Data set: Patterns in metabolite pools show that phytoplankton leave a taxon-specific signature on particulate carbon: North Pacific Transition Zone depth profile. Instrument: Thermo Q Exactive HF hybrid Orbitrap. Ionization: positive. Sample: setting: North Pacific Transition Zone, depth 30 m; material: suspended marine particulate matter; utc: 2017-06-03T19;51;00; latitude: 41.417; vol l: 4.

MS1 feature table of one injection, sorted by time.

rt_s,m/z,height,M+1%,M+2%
502,193.083,7.2e4,-,-
502,85.040,6.5e4,-,-
502,115.051,6.5e4,-,-
502,102.075,6.4e4,-,-
502,214.119,6.0e4,-,-
502,95.086,5.4e4,-,-
502,281.888,4.7e4,-,-
503,170.118,2.0e5,-,-
503,197.115,1.0e5,-,-
503,168.066,9.9e4,-,-
503,447.161,7.5e4,-,-
503,181.097,6.4e4,-,-
503,163.087,6.0e4,-,-
503,195.113,5.9e4,-,-
503,149.060,5.4e4,-,-
503,200.128,4.9e4,-,-
503,238.915,4.5e4,-,-
503,101.060,4.5e4,-,-
503,194.129,4.3e4,-,-
503,110.035,2.3e5,-,-
503,159.065,1.2e5,-,-
503,96.058,7.1e4,-,-
503,255.005,5.9e4,-,-
503,288.290,5.6e4,-,-
503,212.033,5.5e4,-,-
503,149.071,5.0e4,-,-
504,153.041,3.1e5,-,-
504,215.065,8.7e4,-,-
504,162.646,7.5e4,-,-
504,151.574,4.9e4,-,-
504,172.097,4.7e4,-,-
505,325.088,4.5e5,-,-
505,596.215,3.5e5,-,-
505,140.118,8.8e4,-,-
505,130.134,8.0e4,-,-
505,407.109,4.7e4,-,-
506,385.127,3.7e5,18,-
506,393.166,2.4e5,-,-
506,190.013,1.7e5,-,-
506,255.120,1.4e5,-,-
506,287.150,1.1e5,-,-
506,341.100,7.3e4,-,-
506,867.340,7.3e4,-,-
506,153.102,6.5e4,-,-
506,161.581,5.6e4,-,-
507,364.148,9.7e4,-,-
507,302.244,8.9e4,-,-
507,265.155,7.1e4,-,-
507,156.102,6.6e4,-,-
507,356.280,6.1e4,-,-
507,552.188,6.1e4,-,-
507,147.977,5.2e4,-,-
508,228.080,2.9e5,-,-
508,130.967,2.1e5,-,-
508,219.899,1.5e5,-,-
508,319.118,1.4e5,-,-
508,127.050,1.2e5,-,-
508,597.217,1.1e5,-,-
508,132.965,9.6e4,-,-
508,196.021,9.3e4,-,-
508,60.064,6.4e4,-,-
508,230.150,4.7e4,-,-
509,656.253,3.9e5,30,20
509,169.072,3.5e5,-,-
509,401.139,2.8e5,-,-
509,250.051,2.2e5,-,-
509,612.227,1.9e5,-,-
509,198.080,1.9e5,-,-
509,550.710,1.0e5,-,-
509,339.621,8.9e4,-,-
509,214.127,8.5e4,-,-
509,245.023,7.7e4,-,-
509,354.102,7.5e4,-,-
509,471.354,5.6e4,-,-
510,379.157,3.5e5,-,-
510,120.933,1.3e5,-,-
510,167.093,1.1e5,-,-
510,288.093,7.0e4,-,-
510,634.241,6.7e4,-,-
510,191.093,5.6e4,-,-
511,96.064,3.5e5,-,-
511,222.112,2.6e5,-,-
511,121.130,1.7e5,-,-
511,231.116,1.3e5,-,-
511,179.085,1.3e5,-,-
511,150.103,1.1e5,-,-
511,227.114,1.0e5,-,-
511,120.908,9.5e4,-,-
511,271.132,7.2e4,-,-
511,458.883,7.0e4,-,-
511,217.108,6.6e4,-,-
511,88.076,4.5e5,-,-
511,229.122,3.6e5,-,-
511,190.051,3.1e5,-,-
511,143.014,1.6e5,-,-
511,172.181,1.3e5,-,-
511,196.097,1.2e5,-,-
511,84.058,1.1e5,-,-
511,146.053,9.6e4,-,-
511,439.211,5.6e4,-,-
512,170.065,3.1e5,-,-
512,128.082,2.3e5,-,-
512,241.056,2.1e5,-,-
512,77.043,1.6e5,-,-
512,131.082,8.9e4,-,-
513,62.019,4.4e5,-,-
513,332.120,3.3e5,-,-
513,103.022,2.3e5,-,-
513,227.530,1.4e5,-,-
513,291.137,1.1e5,-,-
513,236.073,9.8e4,-,-
513,351.125,9.5e4,-,-
513,112.076,8.0e4,-,-
514,146.118,4.3e5,-,-
514,106.009,2.3e5,-,-
514,159.077,1.2e5,-,-
514,227.526,1.0e5,-,-
514,63.027,9.6e4,-,-
514,384.221,8.0e4,-,-
514,584.195,7.9e4,-,-
515,120.997,7.6e4,-,-
515,126.076,7.3e4,-,-
515,60.021,7.2e4,-,-
515,140.118,6.0e4,-,-
516,121.376,3.4e5,-,-
516,120.689,3.4e5,-,-
516,139.018,3.1e5,-,-
516,329.174,2.2e5,-,-
516,121.131,1.6e5,-,-
516,187.037,1.0e5,-,-
516,147.113,8.1e4,-,-
516,500.296,8.0e4,-,-
516,232.129,7.1e4,-,-
516,124.076,7.1e4,-,-
517,125.082,4.5e5,-,-
517,159.113,1.2e5,-,-
517,189.123,1.1e5,-,-
517,136.062,8.6e4,-,-
517,96.081,8.2e4,-,-
517,162.019,7.3e4,-,-
517,234.116,7.3e4,-,-
517,242.222,6.7e4,-,-
518,173.092,3.2e5,-,-
518,216.080,3.1e5,-,-
518,120.934,1.9e5,-,-
518,182.109,1.2e5,-,-
518,121.066,7.2e4,-,-
518,246.134,6.1e4,-,-
519,116.119,3.1e5,-,-
519,368.067,2.3e5,-,-
519,182.118,1.0e5,-,-
519,278.211,5.9e4,-,-
519,109.102,4.7e4,-,-
520,547.073,7.5e4,-,-
520,80.132,2.7e5,-,-
520,171.005,1.8e5,-,-
520,166.058,1.2e5,-,-
520,312.192,1.2e5,-,-
520,154.097,1.0e5,-,-
520,149.043,7.2e4,-,-
520,356.280,7.1e4,-,-
520,348.169,6.8e4,-,-
520,188.128,6.1e4,-,-
520,153.102,6.1e4,-,-
521,145.086,3.4e5,-,-
521,125.108,3.3e5,-,-
521,121.089,2.8e5,-,-
521,125.130,9.6e4,-,-
521,353.207,6.7e4,-,-
521,391.284,6.1e4,-,-
521,143.172,5.6e4,-,-
521,370.234,5.0e4,-,-
522,158.118,4.6e5,-,-
522,169.008,4.5e5,-,-
522,156.102,1.0e5,-,-
522,142.641,6.8e4,-,-
522,99.092,6.3e4,-,-
522,106.066,5.3e4,-,-
522,133.032,5.0e4,-,-
522,190.097,4.5e4,-,-
523,102.055,1.6e5,-,-
523,75.100,8.9e4,-,-
523,268.166,6.3e4,-,-
523,120.093,5.2e4,-,-
523,192.139,4.9e4,-,-
523,137.082,4.4e4,-,-
524,120.081,1.2e5,-,-
524,182.109,1.1e5,-,-
524,179.074,7.1e4,-,-
524,82.053,6.2e4,-,-
524,164.082,5.9e4,-,-
524,205.109,5.9e4,-,-
524,133.105,5.0e4,-,-
524,209.092,4.9e4,-,-
524,313.143,4.9e4,-,-
526,222.134,1.0e5,-,-
526,266.223,6.9e4,-,-
526,98.080,6.9e4,-,-
526,252.144,6.6e4,-,-
527,184.108,2.6e5,-,-
527,126.078,8.7e4,-,-
527,135.067,6.7e4,-,-
527,129.077,6.5e4,-,-
527,223.116,5.0e4,-,-
527,242.223,4.9e4,-,-
527,72.045,4.8e4,-,-
527,142.123,4.4e4,-,-
527,277.199,4.4e4,-,-
528,303.155,4.2e5,16,-
528,228.134,3.3e5,-,-
528,282.279,3.0e5,-,-
528,169.061,6.3e4,-,-
528,227.525,4.4e4,-,-
528,319.140,4.3e4,-,-
529,117.102,4.5e4,-,-
531,181.053,7.7e4,-,-
532,84.045,9.8e4,-,-
532,198.087,9.6e4,-,-
532,131.163,4.4e4,-,-
533,427.023,7.3e4,-,-
534,226.119,3.8e5,-,-
534,130.050,3.5e5,-,-
534,166.097,2.3e5,-,-
534,508.792,1.9e5,-,-
534,575.305,5.4e4,-,-
534,257.165,4.6e4,-,-
535,603.746,3.0e5,-,-
535,506.794,2.3e5,-,-
535,601.749,1.4e5,-,-
535,425.025,1.3e5,-,-
535,339.345,1.0e5,-,-
535,255.021,5.0e4,-,-
535,240.109,4.3e4,-,-
536,605.744,4.1e5,-,-
536,111.092,3.2e5,-,-
536,199.121,7.9e4,-,-
536,145.105,5.0e4,-,-
537,308.892,1.3e5,-,-
537,175.079,7.9e4,-,-
537,185.092,7.5e4,-,-
537,423.027,7.2e4,-,-
537,152.128,4.9e4,-,-
538,98.985,3.4e5,-,-
538,607.742,2.7e5,-,-
538,64.016,2.2e5,-,-
538,172.037,1.8e5,-,-
538,510.789,1.3e5,-,-
538,504.796,1.2e5,-,-
538,574.301,1.1e5,-,-
538,280.264,8.6e4,-,-
538,177.113,5.2e4,-,-
538,610.699,4.6e4,-,-
539,310.890,3.6e5,-,-
539,140.011,1.8e5,-,-
539,120.066,1.5e5,-,-
539,358.270,1.4e5,-,-
539,314.886,1.3e5,-,-
539,609.740,1.3e5,-,-
539,196.037,8.8e4,-,-
539,123.055,5.7e4,-,-
539,196.064,5.6e4,-,-
539,242.222,4.3e4,-,-
540,312.888,3.4e5,-,-
540,155.224,8.4e4,-,-
540,146.092,5.0e4,-,-
541,174.043,4.9e4,-,-
541,229.155,4.8e4,-,-
542,110.080,9.1e4,-,-
543,270.120,1.5e5,-,-
543,105.043,1.2e5,-,-
543,170.118,1.1e5,-,-
543,163.075,6.7e4,-,-
543,176.082,4.8e4,-,-
544,213.094,2.0e5,-,-
544,154.584,1.6e5,-,-
544,155.581,1.4e5,-,-
544,179.111,1.1e5,-,-
544,167.093,8.1e4,-,-
544,241.960,7.1e4,-,-
544,277.199,4.7e4,-,-
544,134.118,4.6e4,-,-
545,157.097,4.4e5,-,-
545,137.071,2.7e5,-,-
545,204.160,2.2e5,-,-
545,180.113,6.5e4,-,-
545,82.066,5.5e4,-,-
545,246.134,4.9e4,-,-
545,719.879,4.4e4,-,-
545,210.113,4.4e4,-,-
546,98.061,1.0e5,-,-
546,270.074,8.0e4,-,-
546,243.958,7.5e4,-,-
546,145.097,7.1e4,-,-
546,68.050,6.4e4,-,-
546,244.118,6.3e4,-,-
546,145.076,5.8e4,-,-
546,140.058,5.4e4,-,-
547,77.110,4.2e5,-,-
547,117.068,2.7e5,-,-
547,207.069,2.4e5,-,-
547,154.027,1.9e5,-,-
547,140.082,1.3e5,-,-
547,182.058,7.9e4,-,-
547,223.063,5.1e4,-,-
547,215.139,4.7e4,-,-
548,130.123,7.9e4,-,-
548,116.394,7.8e4,-,-
548,488.159,7.8e4,-,-
548,115.749,7.3e4,-,-
548,178.098,6.1e4,-,-
549,121.102,3.6e5,-,-
549,163.013,2.8e5,-,-
549,281.055,1.2e5,-,-
549,168.077,8.5e4,-,-
549,152.047,7.8e4,-,-
549,109.005,6.7e4,-,-
549,120.096,5.3e4,-,-
549,115.978,5.2e4,-,-
549,167.082,4.9e4,-,-
550,161.092,2.9e5,-,-
550,334.202,2.2e5,-,-
550,219.009,1.2e5,-,-
550,329.154,1.1e5,-,-
550,263.138,9.8e4,-,-
550,177.106,6.8e4,-,-
550,192.123,6.6e4,-,-
550,158.058,5.8e4,-,-
550,447.692,4.9e4,-,-
550,231.134,3.8e5,-,-
550,328.162,2.9e5,-,-
550,76.103,1.0e5,-,-
550,159.121,4.6e4,-,-
551,481.115,4.1e5,17,-
551,202.084,2.6e5,-,-
551,377.138,1.5e5,-,-
551,145.050,6.5e4,-,-
552,284.099,2.9e5,13,-
552,146.117,2.8e5,-,-
552,146.092,8.6e4,-,-
552,374.101,6.2e4,-,-
552,157.042,4.9e4,-,-
552,158.154,4.7e4,-,-
552,150.066,4.6e4,-,-
553,214.127,7.0e4,-,-
553,255.110,6.2e4,-,-
553,289.084,5.9e4,-,-
553,139.098,4.8e4,-,-
554,80.050,1.4e5,-,-
554,411.109,4.5e4,-,-
555,427.104,1.7e5,-,-
556,338.342,3.6e5,-,-
556,473.213,1.8e5,-,-
556,138.973,1.7e5,-,-
556,252.144,1.5e5,-,-
556,154.072,1.3e5,-,-
556,219.019,1.0e5,-,-
556,229.118,6.5e4,-,-
556,221.017,5.7e4,-,-
556,223.116,5.3e4,-,-
556,385.197,5.2e4,-,-
556,232.137,5.1e4,-,-
557,245.059,2.5e5,-,-
557,156.102,1.6e5,-,-
557,169.097,1.1e5,-,-
557,161.038,9.1e4,-,-
557,469.000,7.1e4,-,-
557,147.085,6.9e4,-,-
557,221.898,6.6e4,-,-
557,498.281,6.1e4,-,-
558,103.956,1.9e5,-,-
558,195.088,7.3e4,-,-
558,326.844,6.6e4,-,-
558,439.211,4.4e4,-,-
559,132.965,7.4e4,-,-
559,124.897,7.1e4,-,-
560,186.113,8.6e4,-,-
560,219.899,6.3e4,-,-
560,193.089,5.9e4,-,-
560,108.081,5.8e4,-,-
560,237.911,4.6e5,-,-
560,100.076,2.5e5,-,-
560,324.846,1.2e5,-,-
560,322.848,1.2e5,-,-
560,105.954,1.0e5,-,-
560,335.985,8.2e4,-,-
560,444.867,7.7e4,-,-
560,164.082,5.5e4,-,-
560,331.234,4.6e4,-,-
560,176.082,4.4e4,-,-
560,176.074,4.3e4,-,-
561,63.064,2.9e5,-,-
561,130.967,1.6e5,-,-
561,189.087,9.3e4,-,-
561,442.869,8.1e4,-,-
561,130.050,7.9e4,-,-
561,194.887,6.7e4,-,-
561,92.071,6.1e4,-,-
561,548.074,4.4e4,-,-
561,405.200,4.3e4,-,-
562,145.979,8.5e4,-,-
